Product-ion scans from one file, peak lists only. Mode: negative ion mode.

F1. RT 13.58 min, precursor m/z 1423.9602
152.996 : 91; 203.069 : 65; 253.217 : 117; 255.234 : 128; 281.248 : 421; 300.159 : 59; 337.227 : 61; 798.800 : 70; 829.433 : 115; 831.462 : 69; 853.264 : 67; 1097.280 : 68; 1197.868 : 72; 1423.962 : 999

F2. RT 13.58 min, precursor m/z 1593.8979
196.086 : 44; 227.203 : 43; 255.233 : 94; 257.237 : 53; 281.246 : 60; 310.380 : 57; 320.696 : 57; 537.852 : 65; 551.949 : 52; 803.421 : 77; 831.457 : 84; 1034.455 : 70; 1371.096 : 81; 1397.941 : 999

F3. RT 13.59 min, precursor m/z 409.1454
311.169 : 999; 312.174 : 49; 365.308 : 34

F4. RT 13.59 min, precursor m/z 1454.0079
152.996 : 454; 279.234 : 530; 281.249 : 999; 317.365 : 45; 321.284 : 47; 415.225 : 83; 417.240 : 204; 435.253 : 93; 541.724 : 48; 587.464 : 46; 697.484 : 190; 699.501 : 208; 1294.112 : 61; 1454.015 : 526

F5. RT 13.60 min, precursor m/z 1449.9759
152.996 : 73; 175.079 : 53; 253.217 : 116; 259.013 : 68; 281.249 : 631; 349.036 : 63; 595.476 : 63; 829.443 : 89; 857.476 : 132; 1449.968 : 999

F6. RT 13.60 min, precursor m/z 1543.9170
110.443 : 49; 130.193 : 57; 181.178 : 66; 211.739 : 71; 227.242 : 89; 236.271 : 92; 241.952 : 88; 255.233 : 97; 281.249 : 231; 329.377 : 129; 408.769 : 90; 1268.861 : 129; 1423.959 : 999; 1457.446 : 126

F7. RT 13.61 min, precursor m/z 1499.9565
126.158 : 123; 127.013 : 133; 194.946 : 179; 253.217 : 204; 255.234 : 238; 281.249 : 734; 820.933 : 204; 1401.959 : 999

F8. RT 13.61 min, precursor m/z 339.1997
51.899 : 13; 72.934 : 16; 91.102 : 16; 183.013 : 19; 339.200 : 999

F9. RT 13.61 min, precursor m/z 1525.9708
151.943 : 137; 210.233 : 157; 253.217 : 219; 281.250 : 899; 366.882 : 130; 395.755 : 149; 417.238 : 175; 811.920 : 153; 1427.997 : 999; 1474.985 : 164

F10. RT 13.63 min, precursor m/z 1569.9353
144.039 : 44; 148.043 : 50; 149.386 : 52; 254.945 : 68; 267.926 : 70; 281.249 : 283; 367.991 : 63; 413.723 : 72; 417.244 : 97; 723.999 : 79; 1134.007 : 100; 1155.823 : 96; 1449.977 : 999; 1551.940 : 135

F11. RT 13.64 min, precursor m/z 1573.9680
279.233 : 70; 281.249 : 322; 324.553 : 33; 363.088 : 41; 376.031 : 32; 379.147 : 31; 417.240 : 39; 855.454 : 66; 857.470 : 80; 945.536 : 40; 1311.092 : 44; 1475.994 : 999; 1476.994 : 60

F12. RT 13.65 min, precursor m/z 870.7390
74.998 : 426; 87.111 : 487; 107.050 : 608; 201.813 : 633; 460.819 : 941; 468.156 : 711; 478.831 : 999; 576.810 : 863

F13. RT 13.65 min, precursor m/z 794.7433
219.165 : 816; 254.984 : 880; 267.200 : 778; 544.755 : 999

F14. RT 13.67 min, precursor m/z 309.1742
91.056 : 24; 96.960 : 113; 109.909 : 29; 309.175 : 999

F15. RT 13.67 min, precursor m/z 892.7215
64.078 : 396; 65.882 : 391; 82.074 : 518; 97.053 : 449; 285.165 : 491; 474.823 : 588; 544.754 : 863; 598.790 : 999; 791.041 : 633

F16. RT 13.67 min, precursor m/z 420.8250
80.965 : 999; 170.126 : 136; 220.995 : 135; 234.907 : 127; 239.286 : 172; 267.944 : 173; 270.107 : 191; 357.097 : 142

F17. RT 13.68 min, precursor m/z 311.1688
138.869 : 5; 183.012 : 31; 202.253 : 6; 204.948 : 5; 311.169 : 999

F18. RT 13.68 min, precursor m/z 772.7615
64.924 : 103; 96.970 : 214; 176.936 : 142; 280.750 : 115; 424.795 : 238; 442.810 : 999; 460.816 : 536; 477.725 : 143; 478.829 : 772; 485.893 : 157; 522.776 : 150; 541.403 : 131; 576.809 : 164; 725.820 : 145

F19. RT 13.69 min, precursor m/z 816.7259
92.054 : 715; 123.013 : 883; 155.800 : 965; 160.138 : 961; 473.746 : 884; 475.252 : 919; 609.688 : 999

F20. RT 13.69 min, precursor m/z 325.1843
183.012 : 40; 306.820 : 6; 325.185 : 999

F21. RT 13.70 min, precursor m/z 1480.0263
152.996 : 403; 175.959 : 59; 281.248 : 999; 305.247 : 123; 357.739 : 78; 417.242 : 129; 464.654 : 72; 809.583 : 66; 921.208 : 81; 921.376 : 67; 946.477 : 63; 1003.807 : 68; 1423.243 : 84; 1480.023 : 145

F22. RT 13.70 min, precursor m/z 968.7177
96.969 : 327; 213.976 : 248; 408.104 : 228; 460.818 : 340; 478.828 : 294; 576.807 : 999

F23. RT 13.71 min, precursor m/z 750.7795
74.979 : 64; 96.969 : 300; 176.936 : 105; 194.947 : 315; 215.169 : 81; 216.929 : 128; 318.877 : 109; 358.280 : 79; 383.334 : 69; 402.813 : 118; 408.129 : 71; 420.826 : 537; 438.836 : 475; 456.846 : 999

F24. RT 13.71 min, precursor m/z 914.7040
69.963 : 592; 74.955 : 560; 380.312 : 769; 390.210 : 745; 531.613 : 778; 566.742 : 958; 584.749 : 863; 620.769 : 999; 881.510 : 889

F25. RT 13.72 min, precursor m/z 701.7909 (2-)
96.970 : 899; 109.921 : 156; 176.936 : 724; 194.947 : 999; 201.423 : 158; 232.657 : 177; 281.248 : 190; 299.695 : 144; 314.904 : 193; 339.641 : 176; 602.766 : 251; 718.746 : 693; 816.726 : 205; 945.944 : 187

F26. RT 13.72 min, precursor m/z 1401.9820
96.970 : 57; 152.996 : 644; 227.202 : 71; 253.218 : 516; 255.233 : 983; 279.233 : 66; 281.249 : 999; 389.212 : 210; 391.226 : 309; 409.235 : 93; 417.240 : 252; 671.469 : 387; 673.480 : 439; 1401.985 : 814

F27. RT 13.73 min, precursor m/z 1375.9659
96.970 : 295; 152.996 : 252; 208.801 : 266; 209.904 : 251; 255.234 : 999; 281.249 : 613; 293.951 : 283; 506.852 : 278; 510.161 : 323; 604.507 : 329; 645.444 : 313; 673.486 : 443; 1007.412 : 305; 1375.972 : 437

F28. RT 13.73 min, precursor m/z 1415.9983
152.996 : 710; 255.233 : 379; 267.233 : 440; 275.931 : 101; 281.248 : 999; 400.717 : 118; 417.242 : 94; 420.830 : 86; 577.639 : 109; 657.894 : 85; 683.713 : 104; 804.280 : 109; 967.959 : 105; 1416.000 : 905

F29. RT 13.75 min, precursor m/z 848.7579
61.029 : 166; 95.906 : 184; 96.970 : 430; 109.966 : 189; 113.931 : 201; 189.954 : 179; 194.947 : 823; 288.795 : 229; 420.829 : 227; 456.846 : 999; 504.234 : 232

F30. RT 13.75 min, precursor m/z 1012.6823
143.034 : 877; 188.088 : 874; 225.768 : 869; 276.803 : 832; 284.274 : 934; 372.116 : 999; 778.980 : 967

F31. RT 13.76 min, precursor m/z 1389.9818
96.970 : 191; 152.996 : 637; 241.217 : 615; 255.233 : 999; 281.249 : 830; 377.212 : 203; 391.223 : 211; 409.235 : 194; 458.824 : 160; 673.483 : 319; 774.550 : 159; 899.302 : 194; 1192.151 : 194; 1389.992 : 895

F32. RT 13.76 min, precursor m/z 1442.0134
152.996 : 456; 197.109 : 58; 267.232 : 204; 281.249 : 999; 417.240 : 91; 435.252 : 86; 520.630 : 55; 677.054 : 63; 685.484 : 92; 699.497 : 197; 713.526 : 55; 790.613 : 62; 835.495 : 62; 1442.027 : 490

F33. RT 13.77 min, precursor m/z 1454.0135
152.996 : 413; 255.234 : 70; 279.234 : 232; 281.249 : 999; 415.227 : 58; 417.241 : 205; 478.872 : 54; 697.484 : 182; 699.496 : 166; 753.929 : 49; 1032.444 : 50; 1188.329 : 50; 1209.798 : 61; 1454.003 : 544

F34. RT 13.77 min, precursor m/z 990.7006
96.969 : 524; 153.001 : 371; 155.900 : 410; 194.947 : 485; 371.188 : 456; 376.764 : 453; 378.846 : 491; 544.756 : 999; 580.781 : 753; 598.782 : 958

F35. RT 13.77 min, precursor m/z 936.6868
78.959 : 906; 96.970 : 778; 177.933 : 689; 245.813 : 763; 409.075 : 863; 632.379 : 760; 649.587 : 809; 668.688 : 999

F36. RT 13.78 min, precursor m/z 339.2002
96.969 : 27; 142.108 : 21; 278.336 : 24; 302.872 : 25; 339.200 : 999

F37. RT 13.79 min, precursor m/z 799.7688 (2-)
134.223 : 128; 139.965 : 133; 142.198 : 142; 159.101 : 154; 176.936 : 500; 194.946 : 846; 221.790 : 187; 249.182 : 160; 257.266 : 192; 322.792 : 188; 376.164 : 223; 417.346 : 195; 718.744 : 822; 816.727 : 999

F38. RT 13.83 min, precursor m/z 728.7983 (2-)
114.045 : 136; 176.936 : 159; 194.948 : 285; 216.927 : 154; 220.795 : 121; 318.875 : 230; 336.887 : 999; 351.043 : 132; 434.864 : 708; 456.846 : 157; 576.806 : 230; 765.724 : 150; 1357.843 : 174

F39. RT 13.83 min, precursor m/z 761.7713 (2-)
115.321 : 120; 131.441 : 132; 176.936 : 637; 194.947 : 999; 216.927 : 188; 232.258 : 128; 311.574 : 139; 370.070 : 120; 374.397 : 118; 589.779 : 129; 704.696 : 209; 740.735 : 184; 838.707 : 793; 1391.481 : 151

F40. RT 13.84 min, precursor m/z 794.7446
96.969 : 820; 176.936 : 304; 198.918 : 264; 216.929 : 224; 286.699 : 197; 341.997 : 203; 464.788 : 433; 526.744 : 863; 530.364 : 244; 544.758 : 999; 562.767 : 364; 580.774 : 302; 597.674 : 204; 746.444 : 196

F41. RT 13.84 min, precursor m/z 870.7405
62.084 : 135; 96.970 : 957; 127.041 : 148; 194.947 : 246; 253.119 : 180; 273.336 : 197; 341.407 : 173; 401.967 : 180; 442.809 : 731; 460.819 : 999; 478.828 : 357; 576.810 : 690

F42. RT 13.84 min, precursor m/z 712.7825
72.953 : 94; 91.124 : 118; 96.970 : 999; 147.018 : 113; 163.915 : 99; 168.985 : 105; 169.068 : 93; 176.936 : 442; 194.947 : 573; 308.764 : 110

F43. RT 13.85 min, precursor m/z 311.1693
183.013 : 31; 311.169 : 999

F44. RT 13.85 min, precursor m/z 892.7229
87.866 : 167; 96.970 : 236; 146.083 : 190; 358.934 : 191; 418.490 : 162; 499.512 : 170; 526.274 : 186; 526.743 : 215; 544.750 : 331; 562.759 : 582; 580.772 : 186; 598.788 : 999; 617.457 : 185; 629.387 : 199

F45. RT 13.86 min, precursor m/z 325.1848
183.012 : 24; 325.184 : 999

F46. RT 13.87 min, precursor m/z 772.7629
96.970 : 686; 176.936 : 175; 194.947 : 367; 198.919 : 109; 424.797 : 188; 442.809 : 999; 460.818 : 823; 475.228 : 95; 478.828 : 808; 522.770 : 126; 558.798 : 173; 576.806 : 331; 711.039 : 92; 726.160 : 100

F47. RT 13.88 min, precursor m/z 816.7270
61.900 : 657; 96.970 : 999; 222.780 : 639; 272.985 : 650; 425.461 : 633; 801.057 : 632

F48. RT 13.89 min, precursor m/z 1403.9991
152.996 : 401; 255.233 : 999; 281.249 : 449; 391.226 : 312; 409.236 : 124; 417.241 : 60; 673.483 : 427; 729.508 : 42; 809.476 : 55; 1403.998 : 523

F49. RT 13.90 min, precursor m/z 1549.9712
152.995 : 50; 255.234 : 132; 281.249 : 326; 417.243 : 34; 719.819 : 30; 831.456 : 119; 857.470 : 152; 1451.995 : 999

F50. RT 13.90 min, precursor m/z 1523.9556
152.996 : 94; 255.233 : 304; 281.250 : 196; 391.226 : 120; 831.457 : 305; 1425.979 : 999; 1426.335 : 32; 1426.981 : 63

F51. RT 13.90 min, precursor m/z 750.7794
58.929 : 106; 78.959 : 126; 96.970 : 172; 216.930 : 156; 420.825 : 560; 438.838 : 473; 456.847 : 999

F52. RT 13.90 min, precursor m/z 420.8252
51.947 : 154; 80.965 : 999; 92.118 : 165; 213.202 : 239; 315.187 : 246

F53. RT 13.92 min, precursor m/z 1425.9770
152.996 : 72; 182.907 : 31; 255.233 : 363; 281.248 : 270; 354.728 : 30; 391.225 : 74; 614.317 : 36; 707.591 : 36; 831.460 : 269; 1425.980 : 999

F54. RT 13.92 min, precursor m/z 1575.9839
281.249 : 390; 417.241 : 93; 857.478 : 303; 1024.840 : 32; 1478.009 : 999

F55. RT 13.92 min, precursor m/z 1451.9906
112.893 : 47; 152.996 : 180; 255.232 : 225; 281.248 : 620; 370.206 : 57; 391.224 : 53; 417.243 : 74; 593.230 : 69; 647.245 : 50; 647.361 : 51; 831.464 : 202; 857.473 : 210; 1451.994 : 999

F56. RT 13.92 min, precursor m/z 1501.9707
152.996 : 419; 215.015 : 84; 255.233 : 999; 281.248 : 334; 391.223 : 171; 409.236 : 156; 673.488 : 515; 750.884 : 98; 862.510 : 87; 928.493 : 105; 1070.153 : 87; 1189.694 : 84; 1403.991 : 977; 1465.300 : 88

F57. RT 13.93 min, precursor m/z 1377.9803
152.996 : 402; 181.113 : 73; 244.230 : 65; 255.233 : 999; 281.249 : 154; 391.227 : 319; 409.235 : 80; 647.474 : 221; 673.488 : 216; 1359.754 : 92; 1377.967 : 564

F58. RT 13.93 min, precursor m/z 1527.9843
117.649 : 94; 152.996 : 536; 255.233 : 607; 265.247 : 89; 271.784 : 95; 281.249 : 949; 296.662 : 91; 417.240 : 98; 699.507 : 141; 919.237 : 109; 1430.011 : 999

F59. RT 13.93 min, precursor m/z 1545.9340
115.176 : 68; 181.518 : 83; 217.631 : 79; 255.233 : 496; 259.952 : 94; 281.249 : 135; 302.474 : 82; 304.941 : 84; 391.228 : 137; 450.783 : 108; 452.493 : 103; 665.669 : 108; 831.459 : 510; 1425.997 : 999

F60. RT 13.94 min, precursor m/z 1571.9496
214.140 : 59; 255.233 : 117; 281.248 : 410; 292.916 : 65; 309.519 : 68; 417.242 : 85; 542.304 : 93; 663.871 : 88; 831.472 : 281; 857.474 : 158; 862.421 : 93; 994.108 : 85; 1451.994 : 999; 1553.935 : 107

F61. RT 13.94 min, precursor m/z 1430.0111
152.996 : 394; 255.233 : 461; 281.249 : 999; 391.226 : 144; 409.236 : 70; 417.242 : 223; 435.252 : 77; 673.483 : 236; 699.499 : 224; 1430.013 : 527

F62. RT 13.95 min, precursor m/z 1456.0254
152.996 : 278; 281.249 : 999; 417.242 : 249; 435.252 : 89; 699.499 : 318; 755.524 : 31; 835.492 : 38; 1456.028 : 338

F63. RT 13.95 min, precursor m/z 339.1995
70.993 : 18; 76.963 : 22; 178.023 : 23; 190.002 : 23; 198.991 : 20; 302.872 : 21; 303.345 : 22; 339.200 : 999

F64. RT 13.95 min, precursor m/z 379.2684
51.600 : 158; 63.711 : 219; 65.524 : 180; 75.596 : 187; 79.212 : 189; 91.325 : 999; 134.152 : 201; 165.697 : 197; 192.763 : 223; 359.593 : 255

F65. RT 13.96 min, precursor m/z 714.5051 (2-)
152.996 : 70; 255.234 : 270; 261.213 : 50; 266.554 : 57; 281.249 : 999; 282.252 : 93; 313.397 : 65; 321.339 : 50; 387.447 : 50; 394.805 : 50; 417.237 : 87; 573.769 : 53; 684.501 : 63; 984.369 : 58

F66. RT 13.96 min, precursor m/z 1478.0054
152.995 : 114; 195.143 : 112; 281.249 : 999; 282.251 : 131; 344.899 : 108; 857.475 : 202; 858.472 : 119; 1165.573 : 114

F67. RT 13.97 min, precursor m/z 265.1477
96.960 : 265; 265.148 : 999

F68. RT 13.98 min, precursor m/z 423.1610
72.979 : 31; 174.041 : 32; 185.128 : 30; 192.926 : 34; 205.159 : 43; 325.149 : 56; 325.185 : 999; 325.965 : 160; 343.974 : 43

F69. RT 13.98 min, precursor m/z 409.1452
311.169 : 999

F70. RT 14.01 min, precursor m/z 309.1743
70.092 : 22; 81.068 : 31; 96.960 : 139; 309.175 : 999

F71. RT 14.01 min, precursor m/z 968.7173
96.970 : 437; 173.891 : 258; 203.007 : 272; 257.323 : 279; 460.819 : 391; 478.823 : 368; 544.364 : 293; 555.177 : 316; 576.809 : 999; 611.904 : 316; 731.015 : 352; 776.578 : 293

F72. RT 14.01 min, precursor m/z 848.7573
73.059 : 141; 96.970 : 222; 176.937 : 251; 194.946 : 314; 438.836 : 220; 456.846 : 999; 693.976 : 176

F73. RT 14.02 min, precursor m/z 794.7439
116.119 : 406; 117.891 : 486; 127.154 : 434; 136.127 : 418; 526.747 : 912; 544.753 : 999; 562.769 : 664

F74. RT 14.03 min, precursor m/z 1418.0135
118.099 : 167; 152.996 : 795; 176.936 : 276; 255.232 : 840; 269.247 : 799; 281.248 : 999; 391.227 : 230; 481.849 : 202; 514.139 : 192; 687.500 : 295; 865.812 : 230; 889.794 : 208; 1417.998 : 676

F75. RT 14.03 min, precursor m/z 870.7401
72.919 : 253; 176.937 : 418; 185.845 : 280; 194.946 : 361; 442.809 : 537; 460.817 : 304; 478.831 : 406; 576.811 : 999; 745.307 : 296

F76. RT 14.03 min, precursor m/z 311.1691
167.195 : 6; 183.012 : 23; 199.994 : 5; 259.965 : 6; 284.242 : 6; 311.169 : 999

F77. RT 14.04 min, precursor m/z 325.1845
132.954 : 6; 183.012 : 26; 203.803 : 6; 267.067 : 5; 315.269 : 5; 325.185 : 999

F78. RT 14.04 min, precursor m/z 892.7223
169.807 : 219; 252.722 : 241; 264.047 : 196; 274.274 : 189; 278.785 : 225; 526.747 : 297; 544.755 : 887; 562.761 : 259; 580.778 : 300; 598.788 : 999

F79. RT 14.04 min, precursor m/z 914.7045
87.867 : 322; 96.970 : 340; 248.972 : 331; 315.034 : 312; 566.733 : 999; 620.773 : 426; 635.000 : 358; 700.740 : 342; 738.366 : 337

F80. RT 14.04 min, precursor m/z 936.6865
76.969 : 571; 119.933 : 650; 423.964 : 754; 668.687 : 999; 766.326 : 708

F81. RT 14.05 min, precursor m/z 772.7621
78.959 : 145; 96.970 : 478; 194.946 : 219; 198.919 : 130; 227.975 : 104; 263.778 : 106; 264.872 : 126; 318.878 : 150; 424.796 : 623; 442.808 : 932; 460.818 : 923; 478.827 : 999; 558.797 : 170; 576.808 : 148

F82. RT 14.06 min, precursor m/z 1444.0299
152.996 : 410; 211.150 : 125; 217.844 : 109; 255.232 : 215; 269.248 : 479; 281.248 : 999; 295.265 : 145; 324.982 : 111; 334.937 : 109; 391.225 : 148; 540.682 : 115; 699.498 : 175; 809.098 : 124; 1444.027 : 614

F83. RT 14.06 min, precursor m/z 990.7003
96.970 : 266; 288.805 : 236; 300.040 : 265; 544.757 : 333; 598.787 : 999

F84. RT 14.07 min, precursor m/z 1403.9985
112.845 : 41; 135.010 : 38; 152.996 : 419; 255.233 : 999; 281.248 : 376; 391.225 : 394; 409.238 : 91; 417.239 : 60; 673.487 : 363; 740.174 : 49; 1199.249 : 50; 1403.995 : 531

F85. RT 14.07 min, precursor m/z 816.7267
96.970 : 999; 132.030 : 526; 172.966 : 576; 185.105 : 560; 198.919 : 545; 283.162 : 643; 337.792 : 532; 527.490 : 575; 710.696 : 699; 738.660 : 747

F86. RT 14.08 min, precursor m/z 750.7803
96.970 : 304; 176.936 : 292; 194.947 : 272; 216.929 : 256; 318.877 : 113; 336.886 : 112; 345.768 : 68; 402.815 : 85; 420.827 : 415; 438.836 : 295; 440.446 : 66; 456.847 : 999; 611.553 : 67; 660.067 : 79

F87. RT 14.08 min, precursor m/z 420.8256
80.965 : 789; 91.268 : 194; 91.325 : 999; 102.295 : 142; 110.475 : 138; 331.400 : 148; 390.635 : 151

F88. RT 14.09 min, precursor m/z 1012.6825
96.970 : 791; 125.048 : 802; 134.142 : 794; 177.816 : 858; 558.136 : 885; 568.921 : 967; 620.770 : 994; 635.670 : 999

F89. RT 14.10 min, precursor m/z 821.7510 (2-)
121.885 : 113; 147.598 : 110; 176.936 : 418; 194.946 : 999; 202.936 : 134; 216.928 : 162; 231.112 : 148; 474.247 : 193; 756.639 : 221; 860.697 : 280; 958.669 : 789; 1147.403 : 213; 1175.689 : 251; 1343.274 : 294

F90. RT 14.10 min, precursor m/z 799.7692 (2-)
176.935 : 220; 194.946 : 999; 336.892 : 189; 378.439 : 166; 495.725 : 227; 526.527 : 167; 573.508 : 199; 610.249 : 181; 620.773 : 202; 718.747 : 757; 816.726 : 706; 1051.874 : 202; 1113.706 : 248; 1345.010 : 245

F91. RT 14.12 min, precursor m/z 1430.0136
152.996 : 416; 159.204 : 109; 255.234 : 380; 272.732 : 113; 281.250 : 999; 417.243 : 206; 454.726 : 120; 509.902 : 110; 673.483 : 178; 699.490 : 127; 1430.003 : 667

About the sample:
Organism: Homo sapiens
MS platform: Thermo Q Exactive Orbitrap
Preparation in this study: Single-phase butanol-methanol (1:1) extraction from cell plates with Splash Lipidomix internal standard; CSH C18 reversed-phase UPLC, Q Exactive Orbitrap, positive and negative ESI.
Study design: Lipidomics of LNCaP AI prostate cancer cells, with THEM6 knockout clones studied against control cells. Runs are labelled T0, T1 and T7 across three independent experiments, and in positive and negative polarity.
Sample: material: LNCaP AI cells; strain: LNCaP AI; extract: butanol-methanol (1:1); method: negative polarity, reversed-phase C18
Data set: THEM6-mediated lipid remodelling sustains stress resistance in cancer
